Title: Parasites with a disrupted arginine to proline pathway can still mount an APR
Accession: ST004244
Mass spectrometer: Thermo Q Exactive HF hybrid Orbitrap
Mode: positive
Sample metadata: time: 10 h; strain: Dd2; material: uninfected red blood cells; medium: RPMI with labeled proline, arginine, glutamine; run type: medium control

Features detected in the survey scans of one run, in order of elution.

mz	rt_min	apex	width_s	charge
445.185	2.07	3.8e6	3	1
336.310	2.07	1.7e6	2	1
277.200	2.07	1.1e6	2	1
125.090	2.07	1.6e6	3	-
256.263	2.07	6.2e5	2	-
307.247	2.07	4.5e5	2	-
100.076	2.08	2.8e6	8	-
75.737	2.08	4.6e5	2	-
322.295	2.08	4.4e5	2	-
291.252	2.08	1.6e6	2	1
308.279	2.08	1.4e6	2	-
329.149	2.08	9.1e5	4	1
641.260	2.08	5.2e5	2	1
343.165	2.08	4.5e5	2	-
221.138	2.08	4.1e5	2	-
336.325	2.09	1.8e6	2	1
97.065	2.09	1.0e6	6	-
115.076	2.09	8.2e5	5	-
121.101	2.09	7.5e5	3	-
279.180	2.09	7.5e5	2	-
169.086	2.09	6.8e5	3	-
235.190	2.09	6.5e5	2	-
181.122	2.09	6.0e5	2	-
153.091	2.09	5.2e5	4	-
137.096	2.09	5.2e5	6	-
111.080	2.09	4.9e5	3	-
306.242	2.09	4.6e5	2	-
139.112	2.09	4.5e5	2	-
294.263	2.09	4.1e5	2	-
227.128	2.09	3.9e5	5	-
195.088	2.09	2.5e6	3	1
123.081	2.09	2.4e6	2	-
380.336	2.09	1.9e6	2	1
394.352	2.09	1.5e6	2	1
293.195	2.09	9.8e5	2	-
101.060	2.09	9.3e5	2	-
183.102	2.09	9.3e5	2	-
363.310	2.09	7.9e5	2	1
109.101	2.09	7.9e5	4	-
211.133	2.09	7.7e5	4	-
141.091	2.09	7.2e5	3	-
235.154	2.09	7.0e5	1	-
167.107	2.09	5.8e5	5	-
139.075	2.09	5.0e5	3	-
377.325	2.09	4.7e5	2	-
211.169	2.09	4.7e5	2	-
251.164	2.09	4.7e5	3	-
200.201	2.09	4.6e5	2	-
277.237	2.09	4.5e5	2	-
267.159	2.09	4.2e5	3	-
194.118	2.09	4.2e5	2	-
197.117	2.09	4.1e5	2	-
310.222	2.09	4.1e5	2	-
408.368	2.09	3.9e5	2	-
193.159	2.09	3.9e5	2	-
99.044	2.09	3.9e5	7	-
301.118	2.10	3.8e6	2	1
183.078	2.10	3.7e6	2	1
226.180	2.10	3.7e6	2	1
244.190	2.10	3.3e6	2	1
279.093	2.10	2.9e6	2	1
326.305	2.10	2.4e6	2	1
476.264	2.10	2.0e6	2	1
297.133	2.10	1.9e6	5	1
214.180	2.10	1.8e6	2	1
424.363	2.10	1.7e6	2	1
172.170	2.10	1.5e6	2	1
198.053	2.10	1.4e6	2	-
438.378	2.10	1.2e6	2	1
172.133	2.10	8.7e5	4	-
282.279	2.10	8.5e5	2	1
468.389	2.10	8.5e5	2	1
317.113	2.10	8.2e5	2	-
95.085	2.10	7.6e5	2	-
155.107	2.10	7.4e5	4	-
324.289	2.10	7.2e5	2	-
345.144	2.10	7.1e5	3	1
153.077	2.10	7.1e5	6	-
482.405	2.10	6.9e5	2	1
700.571	2.10	6.6e5	2	1
337.115	2.10	6.3e5	1	-
368.264	2.10	6.2e5	2	-
413.195	2.10	6.0e5	2	-
212.164	2.10	5.7e5	2	-
443.169	2.10	5.7e5	2	-
490.243	2.10	5.6e5	3	-
298.274	2.10	5.2e5	2	-
460.196	2.10	5.2e5	2	-
391.149	2.10	5.2e5	2	-
155.047	2.10	4.8e5	2	-
331.128	2.10	4.8e5	3	-
377.170	2.10	4.6e5	2	-
314.305	2.10	4.5e5	2	-
347.160	2.10	4.4e5	2	-
256.227	2.10	4.3e5	2	-
482.384	2.10	4.3e5	3	-
316.284	2.10	4.3e5	2	-
476.191	2.10	4.3e5	2	-
377.134	2.10	4.1e5	2	-
179.107	2.10	4.0e5	4	-
296.258	2.10	4.0e5	2	-
313.118	2.10	4.0e5	3	-
427.175	2.10	4.0e5	2	-
200.165	2.10	3.9e5	2	-
343.187	2.10	3.9e5	2	-
181.026	2.10	2.7e6	2	-
256.097	2.10	2.1e6	2	1
333.144	2.10	1.8e6	2	1
212.092	2.10	1.3e6	2	-
377.045	2.10	1.1e6	1	1
107.070	2.10	9.8e5	2	-
240.123	2.10	7.9e5	2	-
272.113	2.10	6.9e5	2	-
319.128	2.10	6.4e5	2	-
359.123	2.10	6.0e5	2	-
230.102	2.10	5.6e5	2	-
242.211	2.10	5.4e5	2	-
171.149	2.11	1.7e6	9	1
89.060	2.11	5.2e5	2	-
147.931	2.11	1.4e6	3	-
149.931	2.11	1.3e6	3	-
397.382	2.11	6.9e5	2	1
497.060	2.11	4.7e5	11	-
188.958	2.12	1.4e6	3	-
190.957	2.12	1.2e6	3	-
207.159	2.12	1.1e6	9	-
385.346	2.12	7.6e5	5	1
401.341	2.12	5.8e5	4	1
370.354	2.12	5.8e5	4	1
84.081	2.12	1.7e6	3	1
158.027	2.12	1.4e6	8	-
216.085	2.13	8.1e5	26	-
250.988	2.14	2.0e6	3	-
462.349	2.14	5.5e5	3	-
141.000	2.15	5.0e5	8	-
250.988	2.17	2.3e6	2	-
338.050	2.19	1.4e6	12	-
340.047	2.19	1.1e6	13	-
713.066	2.19	9.9e5	11	-
446.053	2.19	9.7e5	11	-
444.056	2.19	8.1e5	12	-
715.063	2.19	8.0e5	9	1
711.069	2.19	7.8e5	11	1
336.053	2.19	7.3e5	12	-
448.050	2.19	6.0e5	12	-
499.057	2.19	5.6e5	12	-
179.041	2.19	4.9e5	11	-
177.043	2.19	4.7e5	12	-
342.044	2.19	4.7e5	12	-
285.046	2.19	4.6e5	12	-
501.054	2.19	4.1e5	12	-
709.072	2.19	3.9e5	11	-
250.988	2.20	2.3e6	2	-
250.988	2.22	2.5e6	1	-
265.003	2.24	1.9e6	4	-
100.076	2.27	2.6e6	5	-
250.987	2.28	3.0e6	4	-
100.076	2.32	2.9e6	2	-
250.987	2.35	3.5e6	5	-
186.222	2.35	2.6e6	6	-
265.003	2.35	1.9e6	2	-
460.269	2.35	1.8e6	9	1
100.076	2.37	2.9e6	2	-
100.076	2.39	2.8e6	2	-
171.149	2.39	5.4e5	4	-
265.003	2.40	1.5e6	3	-
201.233	2.42	6.4e5	5	-
100.076	2.43	2.8e6	2	-
195.088	2.43	1.8e6	3	-
125.091	2.44	1.6e6	1	1
100.076	2.45	2.8e6	1	-
265.003	2.45	1.3e6	3	-
201.233	2.45	9.0e5	2	-
186.222	2.45	1.6e6	4	-
195.088	2.49	3.1e6	4	1
100.076	2.49	3.1e6	3	-
153.077	2.50	9.4e5	8	1
380.336	2.50	4.9e5	2	1
199.181	2.50	1.3e6	2	1
448.232	2.50	8.9e5	2	1
183.078	2.50	6.5e5	2	-
431.206	2.50	5.2e5	3	1
681.649	2.51	1.0e6	2	1
172.170	2.51	5.9e5	2	1
328.320	2.51	2.1e6	2	1
212.092	2.51	1.8e6	2	1
255.112	2.51	1.3e6	2	1
326.305	2.51	7.1e5	2	1
256.097	2.51	6.5e5	2	1
214.180	2.52	2.4e6	2	1
300.289	2.52	1.8e6	2	1
301.118	2.52	1.8e6	7	1
333.144	2.52	1.1e6	6	1
240.123	2.52	5.4e5	2	1
193.159	2.52	4.2e5	2	1
211.169	2.52	4.2e5	2	1
226.180	2.52	3.4e6	2	1
244.190	2.52	3.2e6	2	1
207.159	2.52	3.1e6	3	1
199.189	2.52	1.5e6	3	1
